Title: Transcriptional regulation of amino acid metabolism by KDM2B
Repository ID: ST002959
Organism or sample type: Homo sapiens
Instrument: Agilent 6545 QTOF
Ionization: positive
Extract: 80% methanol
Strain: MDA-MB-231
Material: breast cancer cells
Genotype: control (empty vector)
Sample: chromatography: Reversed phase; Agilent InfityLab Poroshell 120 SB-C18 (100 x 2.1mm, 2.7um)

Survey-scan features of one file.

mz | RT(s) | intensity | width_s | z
111.080 | 996 | 2.0e5 | 150 | -
505.144 | 997 | 4.3e5 | 5 | 1
269.246 | 997 | 3.1e5 | 27 | -
572.436 | 997 | 3.1e5 | 5 | 1
437.373 | 997 | 1.6e5 | 4 | -
198.185 | 998 | 3.9e5 | 11 | -
219.047 | 998 | 3.8e5 | 297 | -
173.132 | 998 | 2.7e5 | 11 | -
259.189 | 998 | 2.6e5 | 11 | -
211.169 | 998 | 2.2e5 | 20 | -
114.091 | 998 | 2.1e5 | 15 | -
163.148 | 998 | 2.0e5 | 5 | -
193.158 | 998 | 2.0e5 | 11 | -
298.273 | 998 | 1.9e5 | 5 | -
226.180 | 999 | 9.7e5 | 11 | -
242.211 | 999 | 9.2e5 | 13 | -
459.414 | 999 | 3.6e5 | 8 | 1
616.462 | 999 | 2.7e5 | 5 | 1
386.325 | 999 | 2.6e5 | 12 | -
191.142 | 999 | 2.0e5 | 8 | -
408.308 | 999 | 2.0e5 | 8 | -
374.362 | 999 | 1.8e5 | 4 | -
243.195 | 999 | 5.9e5 | 10 | -
209.153 | 999 | 5.1e5 | 10 | -
316.193 | 999 | 3.8e5 | 5 | 1
402.375 | 999 | 2.8e5 | 53 | -
327.335 | 999 | 2.7e5 | 3 | -
494.324 | 999 | 2.5e5 | 10 | -
227.200 | 999 | 2.5e5 | 23 | -
315.173 | 999 | 2.2e5 | 4 | -
181.158 | 999 | 1.8e5 | 13 | -
390.284 | 1000 | 7.2e5 | 4 | -
329.210 | 1000 | 2.4e5 | 5 | -
362.289 | 1001 | 2.0e5 | 5 | -
319.156 | 1003 | 1.7e5 | 4 | -
430.388 | 1003 | 2.7e5 | 3 | -
163.132 | 1003 | 1.7e5 | 41 | -
253.216 | 1004 | 8.2e5 | 5 | 1
225.220 | 1004 | 4.1e5 | 6 | -
316.284 | 1005 | 1.0e6 | 5 | -
288.253 | 1005 | 8.9e5 | 5 | 1
314.268 | 1005 | 6.1e5 | 5 | 1
293.208 | 1005 | 2.5e5 | 4 | -
396.240 | 1006 | 1.2e6 | 4 | 1
400.377 | 1006 | 2.4e5 | 4 | 1
379.214 | 1006 | 1.8e5 | 4 | -
255.231 | 1006 | 1.2e6 | 5 | 1
317.268 | 1006 | 2.9e5 | 4 | -
237.220 | 1006 | 2.3e5 | 5 | -
564.429 | 1007 | 4.5e5 | 28 | 1
367.368 | 1007 | 2.0e5 | 14 | -
370.331 | 1007 | 1.9e5 | 7 | -
223.205 | 1007 | 1.8e5 | 8 | -
412.404 | 1008 | 3.4e5 | 44 | -
330.263 | 1008 | 1.7e5 | 11 | -
399.346 | 1008 | 1.6e5 | 27 | -
131.975 | 1008 | 1.7e5 | 8 | -
348.310 | 1008 | 1.5e5 | 63 | -
388.393 | 1009 | 1.2e6 | 4 | 1
353.352 | 1009 | 6.1e5 | 10 | 1
272.258 | 1009 | 3.6e5 | 5 | -
298.273 | 1009 | 2.1e5 | 4 | -
760.463 | 1009 | 1.7e5 | 8 | 1
339.206 | 1010 | 3.5e5 | 3 | -
241.227 | 1011 | 2.9e5 | 109 | -
114.055 | 1011 | 2.0e5 | 13 | -
371.100 | 1011 | 1.8e5 | 60 | -
372.347 | 1012 | 6.5e5 | 5 | 1
716.436 | 1012 | 2.4e5 | 8 | 1
383.140 | 1013 | 1.3e6 | 4 | 1
281.258 | 1013 | 8.7e5 | 9 | 1
400.167 | 1013 | 4.1e5 | 4 | 1
428.198 | 1013 | 3.1e5 | 4 | -
480.157 | 1013 | 1.9e5 | 6 | 1
381.382 | 1013 | 2.4e5 | 13 | 1
411.401 | 1014 | 1.2e6 | 42 | -
416.390 | 1014 | 3.3e5 | 49 | -
494.323 | 1014 | 2.4e5 | 8 | 1
185.164 | 1014 | 2.2e5 | 219 | -
261.242 | 1014 | 2.1e5 | 5 | -
278.268 | 1014 | 1.7e5 | 4 | -
328.214 | 1015 | 3.3e5 | 6 | -
288.195 | 1015 | 1.9e5 | 4 | -
610.182 | 1015 | 1.9e5 | 23 | 1
414.357 | 1015 | 1.8e5 | 8 | -
703.572 | 1015 | 1.7e5 | 36 | -
326.268 | 1018 | 5.9e5 | 6 | 1
442.367 | 1018 | 4.2e5 | 3 | 1
253.252 | 1018 | 3.3e5 | 3 | -
311.293 | 1019 | 5.6e5 | 5 | -
343.283 | 1019 | 1.7e5 | 4 | -
344.315 | 1020 | 1.5e6 | 7 | 1
116.071 | 1020 | 8.5e5 | 4 | -
199.180 | 1020 | 7.9e5 | 155 | -
636.592 | 1020 | 6.6e5 | 6 | 1
321.239 | 1020 | 6.3e5 | 6 | -
366.321 | 1020 | 6.2e5 | 4 | 1
328.320 | 1020 | 3.9e5 | 7 | 1
330.299 | 1020 | 2.5e5 | 6 | -
183.101 | 1020 | 1.8e5 | 243 | -
